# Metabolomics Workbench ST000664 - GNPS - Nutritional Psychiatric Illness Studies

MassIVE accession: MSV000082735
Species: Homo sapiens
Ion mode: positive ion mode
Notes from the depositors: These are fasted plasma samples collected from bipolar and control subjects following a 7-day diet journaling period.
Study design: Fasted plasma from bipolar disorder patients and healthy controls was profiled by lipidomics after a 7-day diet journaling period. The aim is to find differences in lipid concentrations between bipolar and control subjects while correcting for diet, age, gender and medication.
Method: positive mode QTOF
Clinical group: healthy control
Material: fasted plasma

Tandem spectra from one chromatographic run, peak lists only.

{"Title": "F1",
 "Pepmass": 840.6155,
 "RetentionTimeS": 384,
 "msms": [[782.5714,100],[840.6199,16],[184.0738,12],[655.5672,8]]}

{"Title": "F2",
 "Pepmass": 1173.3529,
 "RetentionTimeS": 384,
 "msms": [[758.5671,100],[780.5522,84],[782.5666,56],[806.5684,48],[830.5657,42],[781.5497,25],[759.5690,25],[808.5771,24],[184.0722,12],[804.5482,11]]}

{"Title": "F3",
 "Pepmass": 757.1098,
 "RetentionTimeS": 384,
 "msms": [[184.0745,100],[185.0753,6],[733.5677,6],[124.9999,5],[479.3277,3],[86.0981,3],[188.0394,2],[186.0783,2]]}

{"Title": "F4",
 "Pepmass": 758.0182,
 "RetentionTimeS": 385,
 "msms": [[184.0739,100],[756.1407,20],[125.0005,10],[496.3403,8],[184.9637,7],[86.0981,4],[575.5019,3],[502.3285,3],[185.1691,3],[184.8504,3]]}

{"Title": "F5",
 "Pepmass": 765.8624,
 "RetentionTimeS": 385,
 "msms": [[624.5051,100],[580.5388,39],[184.0737,20],[579.5355,14],[623.5062,6],[625.5153,5],[758.5685,3],[185.0774,2],[576.4960,2]]}

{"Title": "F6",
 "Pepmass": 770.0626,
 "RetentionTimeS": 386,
 "msms": [[758.5694,100],[759.5725,88],[184.0743,38],[580.5367,24],[721.4798,17],[597.4874,15],[770.0629,14],[722.4802,12],[598.4905,9],[581.5438,8]]}

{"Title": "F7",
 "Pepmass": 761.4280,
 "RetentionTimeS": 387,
 "msms": [[184.0739,100],[185.0769,44],[186.0783,32],[187.0799,5],[759.1348,4],[124.9999,3]]}

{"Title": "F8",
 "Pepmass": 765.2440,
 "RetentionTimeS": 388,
 "msms": [[624.5054,100],[580.5364,48],[184.0729,18],[623.5043,16],[579.5321,12],[185.0779,4],[758.5667,3],[327.2847,2]]}

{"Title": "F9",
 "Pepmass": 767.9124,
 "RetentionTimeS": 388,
 "msms": [[759.5723,100],[758.5689,94],[184.0738,29],[760.5756,20],[185.0766,4]]}

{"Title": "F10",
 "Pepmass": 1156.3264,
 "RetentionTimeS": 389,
 "msms": [[759.5717,100],[1156.3246,69],[760.5756,69],[758.5690,65],[761.5775,22],[184.0735,9],[762.5782,3],[777.5452,2]]}

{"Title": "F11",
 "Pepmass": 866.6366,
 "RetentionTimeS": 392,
 "msms": [[808.5862,100],[866.6329,17],[184.0738,12]]}

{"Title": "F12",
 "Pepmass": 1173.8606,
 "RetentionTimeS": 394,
 "msms": [[1173.8452,100],[758.5690,94],[780.5530,75],[784.5847,64],[806.5672,63],[781.5626,42],[759.5728,34],[785.5850,31],[782.5702,31],[808.5823,28]]}

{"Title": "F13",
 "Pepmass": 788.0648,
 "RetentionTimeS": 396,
 "msms": [[184.0740,100],[185.0771,34],[186.0782,26],[785.5846,7],[773.5815,6],[784.5792,5],[187.0800,4],[124.9999,4],[772.5852,3]]}

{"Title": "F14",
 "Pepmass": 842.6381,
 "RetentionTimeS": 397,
 "msms": [[784.5844,100],[842.6378,13],[184.0742,12]]}

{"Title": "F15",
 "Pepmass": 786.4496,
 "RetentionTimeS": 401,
 "msms": [[184.0737,100],[185.0767,39],[186.0782,16],[784.0628,7],[125.0001,4]]}

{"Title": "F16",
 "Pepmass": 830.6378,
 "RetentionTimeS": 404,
 "msms": [[772.5848,100],[830.6349,20],[184.0742,12]]}

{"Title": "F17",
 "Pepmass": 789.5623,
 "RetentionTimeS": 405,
 "msms": [[731.6025,100],[184.0736,50],[730.4880,26],[772.5795,10],[784.5795,9],[606.4993,4],[785.5743,3],[604.5385,3],[773.5897,3],[768.5952,2]]}

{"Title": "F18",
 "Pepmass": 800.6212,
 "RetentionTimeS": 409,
 "msms": [[742.5738,100],[184.0733,34],[185.0771,5],[760.5862,2]]}

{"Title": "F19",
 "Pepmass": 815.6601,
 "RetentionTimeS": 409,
 "msms": [[815.6646,100],[757.6222,56],[184.0731,36],[630.5557,4],[756.4867,3],[756.5117,3],[797.6476,2],[630.5346,2],[811.6158,2],[632.5136,2]]}

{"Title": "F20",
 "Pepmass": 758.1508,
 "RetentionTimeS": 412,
 "msms": [[184.0740,100],[185.0764,2],[125.0001,2]]}

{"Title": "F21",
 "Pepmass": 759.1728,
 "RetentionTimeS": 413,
 "msms": [[184.0741,100],[185.0765,11],[125.0002,3]]}

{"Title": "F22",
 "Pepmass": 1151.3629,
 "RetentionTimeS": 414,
 "msms": [[782.5653,100],[760.5829,88],[1151.3582,35],[761.5823,12],[783.5673,10],[723.4943,7],[184.0731,7],[762.5950,4],[780.5754,3],[599.5032,3]]}

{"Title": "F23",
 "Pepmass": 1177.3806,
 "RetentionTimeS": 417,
 "msms": [[760.5808,100],[1177.3654,43],[834.6019,38],[761.5876,24],[782.5654,21],[786.6025,19],[808.5834,17],[783.5688,15],[810.6002,12],[184.0740,12]]}

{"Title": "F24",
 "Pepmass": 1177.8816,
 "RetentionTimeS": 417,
 "msms": [[760.5811,100],[1177.8771,45],[761.5877,42],[834.6008,35],[786.5995,30],[810.5990,24],[782.5690,18],[835.6080,17],[808.5839,17],[783.5699,13]]}

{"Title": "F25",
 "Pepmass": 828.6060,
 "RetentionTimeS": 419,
 "msms": [[828.6111,100],[770.6041,46],[184.0732,22],[811.6190,2],[808.5799,1],[810.5910,1],[825.9619,1],[769.5930,1],[786.6153,1]]}

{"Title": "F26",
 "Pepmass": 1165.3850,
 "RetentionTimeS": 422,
 "msms": [[786.5978,100],[758.5660,43],[760.5819,21],[184.0725,15],[810.6026,13],[787.5973,11],[761.5870,10],[808.5862,8],[783.5730,7],[757.5717,5]]}

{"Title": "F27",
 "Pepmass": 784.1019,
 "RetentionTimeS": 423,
 "msms": [[184.0739,100],[760.5803,9],[782.5657,8],[761.5917,8],[762.5966,7],[763.5943,6],[603.5335,5],[185.0773,5],[125.0005,3],[758.5839,2]]}

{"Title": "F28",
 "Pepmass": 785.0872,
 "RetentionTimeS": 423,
 "msms": [[184.0733,100],[783.5646,15],[782.5624,14],[760.5854,13],[761.5895,13],[185.0743,8],[785.0869,6],[125.0005,3],[782.5881,3],[599.5017,3]]}

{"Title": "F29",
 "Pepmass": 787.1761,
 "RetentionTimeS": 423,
 "msms": [[184.0734,100],[185.0762,16],[125.0005,8],[785.0735,6],[86.0981,4],[784.0767,4],[524.3701,3]]}

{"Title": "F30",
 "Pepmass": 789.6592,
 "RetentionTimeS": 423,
 "msms": [[184.0741,100],[185.0769,47],[186.0784,33],[787.0778,7],[187.0818,4],[125.0001,3],[786.6014,3],[787.5995,2]]}

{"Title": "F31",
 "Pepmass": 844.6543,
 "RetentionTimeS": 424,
 "msms": [[786.6002,100],[844.6541,14],[184.0739,12]]}

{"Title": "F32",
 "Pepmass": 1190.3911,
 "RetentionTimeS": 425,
 "msms": [[808.5820,100],[786.5997,85],[1190.3823,29],[787.6096,12],[809.5867,11],[184.0738,6],[749.5153,5],[774.6011,5],[810.6007,3],[788.6096,2]]}

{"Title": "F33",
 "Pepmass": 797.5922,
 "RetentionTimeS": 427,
 "msms": [[184.0738,100],[786.6008,99],[749.5081,14],[625.5162,11],[185.0767,8],[787.6044,7],[788.6085,5],[789.6110,4],[656.5613,3],[603.5334,3]]}

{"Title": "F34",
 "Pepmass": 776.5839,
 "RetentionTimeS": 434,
 "msms": [[385.2733,100],[392.2918,47],[635.5375,30],[184.0723,13],[718.5747,7],[508.2810,7],[758.5465,4],[307.2985,4],[294.3148,3],[185.0752,3]]}

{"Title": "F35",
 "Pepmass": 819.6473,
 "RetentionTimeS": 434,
 "msms": [[761.5869,100],[184.0728,32],[760.5615,20],[185.0760,4]]}

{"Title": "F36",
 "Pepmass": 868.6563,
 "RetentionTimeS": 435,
 "msms": [[810.5990,100],[868.6484,24],[184.0721,11]]}

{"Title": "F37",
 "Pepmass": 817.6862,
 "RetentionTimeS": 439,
 "msms": [[759.6353,100],[817.6824,28],[184.0738,26],[758.5203,6],[759.5536,4]]}

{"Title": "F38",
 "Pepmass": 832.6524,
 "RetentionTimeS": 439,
 "msms": [[774.5992,100],[184.0731,13],[773.5059,12],[649.5153,9]]}

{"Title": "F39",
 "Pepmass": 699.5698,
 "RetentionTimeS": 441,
 "msms": [[699.5662,100],[59.0625,25],[337.2791,21],[579.5246,11],[601.5226,6],[601.5399,6],[599.5096,6],[601.4949,4],[682.5698,4],[579.5613,3]]}

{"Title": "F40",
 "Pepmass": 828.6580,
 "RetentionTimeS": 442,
 "msms": [[770.6063,100],[828.6531,40],[184.0739,15],[385.2734,3]]}

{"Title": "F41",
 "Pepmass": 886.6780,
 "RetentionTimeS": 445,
 "msms": [[886.6717,100],[439.2664,41],[431.3891,14],[403.2478,8],[421.2571,7],[385.2352,5],[357.2435,4],[165.0898,3],[375.2528,3],[261.2224,3]]}

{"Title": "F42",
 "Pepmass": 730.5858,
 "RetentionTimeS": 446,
 "msms": [[589.5505,100],[338.2775,68],[339.2797,49],[337.2739,42],[393.2957,32],[394.2976,22],[392.2939,20],[588.5424,7],[340.2911,5],[712.5486,4]]}

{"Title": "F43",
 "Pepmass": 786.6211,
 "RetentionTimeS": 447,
 "msms": [[786.6312,100],[184.0729,43],[185.0761,12],[768.6420,4],[784.1190,4],[125.0001,2],[86.0976,1]]}

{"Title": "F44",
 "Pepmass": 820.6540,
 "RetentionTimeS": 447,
 "msms": [[762.5986,100],[184.0733,17]]}

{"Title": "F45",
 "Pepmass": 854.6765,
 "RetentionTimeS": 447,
 "msms": [[796.6187,100],[854.6704,14],[184.0732,10]]}

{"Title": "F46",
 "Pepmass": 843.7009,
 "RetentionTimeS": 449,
 "msms": [[785.6544,100],[184.0748,19],[843.7061,15],[785.5831,3]]}

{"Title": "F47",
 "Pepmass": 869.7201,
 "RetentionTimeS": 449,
 "msms": [[811.6693,100],[184.0747,17],[869.7224,14]]}

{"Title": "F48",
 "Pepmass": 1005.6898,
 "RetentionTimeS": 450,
 "msms": [[811.6676,100],[1005.6907,25],[184.0740,12],[811.5934,7]]}

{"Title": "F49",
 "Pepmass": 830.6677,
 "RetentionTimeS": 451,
 "msms": [[772.6194,100],[830.6638,24],[184.0736,12]]}

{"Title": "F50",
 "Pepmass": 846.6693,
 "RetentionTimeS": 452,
 "msms": [[788.6127,100],[846.6624,18],[184.0736,11]]}

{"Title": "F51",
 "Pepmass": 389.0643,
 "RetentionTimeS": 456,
 "msms": [[195.0363,100],[116.9684,25],[371.0540,20],[389.0656,6],[134.9780,4]]}

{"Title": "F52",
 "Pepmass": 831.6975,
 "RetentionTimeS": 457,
 "msms": [[831.6932,100],[773.6431,56],[184.0739,29],[772.6220,2]]}

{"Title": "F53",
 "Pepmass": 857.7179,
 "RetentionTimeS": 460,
 "msms": [[799.6636,100],[195.0365,43],[184.0738,18],[116.9684,2],[798.6389,2]]}

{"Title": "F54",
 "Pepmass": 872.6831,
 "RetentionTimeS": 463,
 "msms": [[814.6312,100],[184.0743,12]]}

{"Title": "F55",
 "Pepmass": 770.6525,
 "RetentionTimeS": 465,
 "msms": [[184.0728,100],[752.6390,99],[590.5828,46],[250.2520,11],[236.2385,9],[608.5950,7],[502.3323,6],[629.5451,6],[124.9991,5]]}

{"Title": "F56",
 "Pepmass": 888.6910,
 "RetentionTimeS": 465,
 "msms": [[888.6874,100],[441.2810,52],[431.3873,13],[405.2657,7],[423.2696,5],[265.2506,4],[789.6198,3],[359.2593,3],[165.0893,3],[377.2690,3]]}

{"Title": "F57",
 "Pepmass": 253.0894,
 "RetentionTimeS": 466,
 "msms": [[195.0365,100],[116.9682,66],[59.0627,46],[253.0902,12],[134.9784,6],[114.9512,3],[152.9894,3],[88.9373,2]]}

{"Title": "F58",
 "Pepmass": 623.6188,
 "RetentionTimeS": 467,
 "msms": [[623.6226,100],[195.0353,12],[59.0629,11],[565.5649,4],[429.3752,2],[299.3095,1],[371.0478,1],[310.3148,1]]}

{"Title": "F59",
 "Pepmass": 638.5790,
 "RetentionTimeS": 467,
 "msms": [[603.5266,100],[339.2852,25],[340.2929,23],[621.5349,21],[338.2778,20],[341.2951,15],[337.2750,11],[601.5228,3],[602.5226,2]]}

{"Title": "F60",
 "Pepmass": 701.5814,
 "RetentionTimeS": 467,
 "msms": [[701.5760,100],[59.0632,11],[184.0749,8],[637.5796,4],[429.3907,4],[59.0709,2],[309.2925,2],[337.2668,1]]}

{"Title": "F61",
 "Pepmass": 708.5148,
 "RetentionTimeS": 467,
 "msms": [[708.5135,100],[663.4557,63],[607.3895,43],[551.3283,33],[495.2619,17],[667.2355,8],[439.1924,5],[593.5277,5],[567.5793,3],[567.5485,3]]}

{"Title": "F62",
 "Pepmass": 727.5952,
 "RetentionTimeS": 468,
 "msms": [[727.5939,100],[686.4432,45],[59.0623,13],[642.5175,11],[525.4683,5],[710.4148,4],[390.3090,4]]}

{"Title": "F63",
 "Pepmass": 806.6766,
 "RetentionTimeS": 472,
 "msms": [[748.6179,100],[184.0736,18],[665.5833,7]]}

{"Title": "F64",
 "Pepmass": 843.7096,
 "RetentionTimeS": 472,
 "msms": [[785.5894,100],[785.6478,94],[184.0731,36],[835.6798,5],[808.6672,4],[826.6723,4],[776.5927,3],[185.0755,3],[784.5812,3],[784.6087,2]]}

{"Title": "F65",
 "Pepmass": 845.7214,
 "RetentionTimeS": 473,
 "msms": [[787.6642,100],[184.0734,19],[845.7188,14]]}

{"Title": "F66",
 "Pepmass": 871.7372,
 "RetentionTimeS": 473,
 "msms": [[813.6799,100],[184.0736,17],[871.7341,13]]}

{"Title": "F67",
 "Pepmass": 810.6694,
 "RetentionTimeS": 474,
 "msms": [[751.5784,100],[792.6671,76],[627.5861,52],[630.6169,34],[264.2687,18],[184.0735,15],[750.5776,11],[626.5831,9],[612.6104,9],[648.6282,4]]}

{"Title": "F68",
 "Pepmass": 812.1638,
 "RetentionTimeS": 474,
 "msms": [[809.6461,100],[810.6497,89],[184.0737,83],[787.6666,75],[788.6714,66],[812.1559,26],[750.5748,20],[776.5933,18],[751.5823,17],[793.6793,17]]}

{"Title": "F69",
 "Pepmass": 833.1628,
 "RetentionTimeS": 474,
 "msms": [[833.1565,100],[774.6374,17],[775.6376,8],[803.6221,5],[612.6047,5],[630.6101,4],[184.0736,4],[830.5007,2],[792.5685,2],[803.1309,2]]}

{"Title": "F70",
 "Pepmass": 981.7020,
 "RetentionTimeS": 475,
 "msms": [[787.6679,100],[981.6935,21],[184.0739,14],[787.5944,2]]}

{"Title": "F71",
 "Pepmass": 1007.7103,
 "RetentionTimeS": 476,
 "msms": [[813.6822,100],[1007.7101,22],[184.0738,12]]}

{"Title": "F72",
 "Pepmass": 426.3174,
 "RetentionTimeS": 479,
 "msms": [[426.3207,100],[417.3171,14],[162.9480,13],[264.2707,10],[180.9550,4],[222.0206,3],[262.2512,2],[184.0731,2],[240.0288,2],[118.9200,2]]}

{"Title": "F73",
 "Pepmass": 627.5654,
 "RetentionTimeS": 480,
 "msms": [[627.5621,100],[59.0627,31],[313.2873,5],[410.3277,5],[609.6121,3],[522.4644,2],[355.0672,2],[522.4902,1],[494.4292,1],[313.2658,1]]}

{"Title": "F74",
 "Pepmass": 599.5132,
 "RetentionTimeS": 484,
 "msms": [[599.5150,100],[59.0623,30],[564.5158,10],[236.2437,9],[195.0424,2],[582.4925,2],[89.0610,1]]}

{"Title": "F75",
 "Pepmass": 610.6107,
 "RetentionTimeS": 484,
 "msms": [[575.5028,100],[59.0622,57],[337.2867,32],[313.2734,29],[339.2913,16],[552.5646,15],[283.2813,11],[311.2648,4]]}

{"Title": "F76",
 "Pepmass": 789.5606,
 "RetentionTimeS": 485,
 "msms": [[184.0737,100],[195.0362,38],[185.0766,14],[789.5614,8],[186.0779,4],[771.6595,3],[125.0010,2]]}

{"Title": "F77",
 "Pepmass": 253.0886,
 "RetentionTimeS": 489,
 "msms": [[195.0373,100],[116.9687,67],[59.0633,45],[253.0918,9],[134.9791,6],[152.9900,2],[88.9380,2]]}

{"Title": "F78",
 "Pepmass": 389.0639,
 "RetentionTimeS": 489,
 "msms": [[195.0366,100],[116.9685,26],[371.0556,20],[389.0641,7],[134.9786,4]]}

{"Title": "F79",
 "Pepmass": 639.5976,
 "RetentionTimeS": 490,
 "msms": [[604.5383,100],[340.2945,37],[339.2906,32],[622.5484,7]]}

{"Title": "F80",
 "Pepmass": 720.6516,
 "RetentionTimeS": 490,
 "msms": [[579.5281,100],[720.6426,61],[184.0741,41],[100.1130,24],[660.5017,15],[603.5805,11],[262.2536,6],[321.2115,5],[605.5733,4],[603.6140,4]]}

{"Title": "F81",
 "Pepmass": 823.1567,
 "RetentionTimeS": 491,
 "msms": [[764.5928,100],[640.5992,56],[823.1557,9],[809.6534,6],[810.6530,6],[184.0743,4],[763.5596,4],[776.5836,2]]}

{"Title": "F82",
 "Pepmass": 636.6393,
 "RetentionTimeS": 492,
 "msms": [[636.6416,100],[59.0627,24],[601.5139,11],[618.6138,10],[264.2686,8],[554.4550,7],[339.2847,7],[619.5252,4],[618.5849,3],[337.2879,2]]}

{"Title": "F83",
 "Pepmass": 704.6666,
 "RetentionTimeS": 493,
 "msms": [[704.6650,100],[59.0621,11],[184.0735,7],[628.6038,5],[185.0775,2],[262.2522,2],[646.6138,1],[264.2733,1]]}

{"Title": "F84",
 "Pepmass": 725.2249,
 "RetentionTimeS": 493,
 "msms": [[195.0365,100],[725.2290,47],[643.5364,15],[59.0626,13],[448.9987,11],[665.0222,11],[665.0073,9],[643.5543,9],[621.0504,8],[666.4722,7]]}

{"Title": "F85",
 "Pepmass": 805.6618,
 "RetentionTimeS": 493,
 "msms": [[184.0738,100],[801.6825,60],[787.6686,47],[185.0764,26],[186.0778,24],[747.6093,19],[764.6000,15],[640.5939,15],[802.7050,11],[786.5978,10]]}

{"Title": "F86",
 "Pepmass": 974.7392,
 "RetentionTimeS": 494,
 "msms": [[974.7497,100],[956.7313,91],[632.6307,88],[780.5523,30],[264.2724,16],[650.6520,13],[794.7039,9],[614.6251,6],[914.6556,6],[914.6098,5]]}

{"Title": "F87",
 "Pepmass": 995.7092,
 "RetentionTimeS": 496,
 "msms": [[801.6826,100],[995.7137,23],[184.0728,11]]}

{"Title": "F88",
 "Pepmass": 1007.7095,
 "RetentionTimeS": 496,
 "msms": [[813.6823,100],[1007.7184,27],[184.0738,13],[990.8013,6],[282.2805,2]]}

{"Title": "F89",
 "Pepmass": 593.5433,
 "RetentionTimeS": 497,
 "msms": [[310.3081,100],[327.3406,50],[309.3245,36],[575.5900,28],[593.5374,23],[59.0633,19],[195.0348,12],[62.0632,9],[477.4326,6],[427.3275,5]]}

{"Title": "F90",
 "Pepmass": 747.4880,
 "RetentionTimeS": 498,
 "msms": [[747.4849,100],[217.0187,84],[553.4584,64],[184.0741,27],[606.5510,4],[648.6102,3],[185.0772,3]]}

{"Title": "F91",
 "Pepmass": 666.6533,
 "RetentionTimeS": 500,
 "msms": [[648.6265,100],[369.3477,81],[631.5621,65],[59.0628,47],[311.2945,32],[337.2731,23],[630.6198,15],[590.5818,13],[649.5610,12],[300.2907,10]]}

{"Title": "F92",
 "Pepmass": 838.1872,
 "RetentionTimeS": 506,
 "msms": [[778.6071,100],[654.6150,66],[779.6108,65],[655.6194,31],[838.1833,20]]}

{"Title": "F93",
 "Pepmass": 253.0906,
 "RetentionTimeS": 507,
 "msms": [[195.0371,100],[116.9684,74],[59.0631,48],[253.0895,9],[134.9789,6],[114.9527,3],[152.9902,2],[88.9371,2]]}

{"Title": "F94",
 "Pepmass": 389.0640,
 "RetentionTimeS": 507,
 "msms": [[195.0365,100],[116.9686,26],[371.0541,20],[389.0661,7],[134.9780,4],[329.0116,2],[152.9883,2]]}

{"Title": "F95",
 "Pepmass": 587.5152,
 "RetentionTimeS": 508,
 "msms": [[587.5126,100],[59.0621,40],[550.6317,17],[552.5142,6],[393.3102,3],[570.4451,2],[195.0274,2],[550.6534,1],[393.0443,1]]}

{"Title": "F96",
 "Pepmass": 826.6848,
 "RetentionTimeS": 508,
 "msms": [[815.6996,100],[184.0734,34],[778.6072,29],[654.6173,11],[816.7043,7]]}

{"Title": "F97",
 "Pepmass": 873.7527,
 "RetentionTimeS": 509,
 "msms": [[815.7023,100],[184.0742,16],[873.7568,15]]}

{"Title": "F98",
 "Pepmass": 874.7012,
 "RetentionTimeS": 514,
 "msms": [[816.6993,100],[253.0893,27],[815.5905,19],[184.0736,16],[195.0351,7],[815.6960,6],[680.6672,3],[691.5991,3]]}

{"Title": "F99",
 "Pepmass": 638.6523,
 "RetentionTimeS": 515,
 "msms": [[638.6556,100],[603.5414,48],[339.2914,25],[59.0633,13],[621.3085,10],[620.6360,9],[621.5520,7],[620.6111,7],[565.2640,5],[283.2682,4]]}

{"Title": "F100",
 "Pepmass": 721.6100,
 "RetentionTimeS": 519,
 "msms": [[59.0631,100],[580.5359,67],[184.0739,38],[645.6409,28],[604.6010,22],[661.4911,20],[451.2256,14],[604.6122,12],[606.6316,11],[586.5906,9]]}
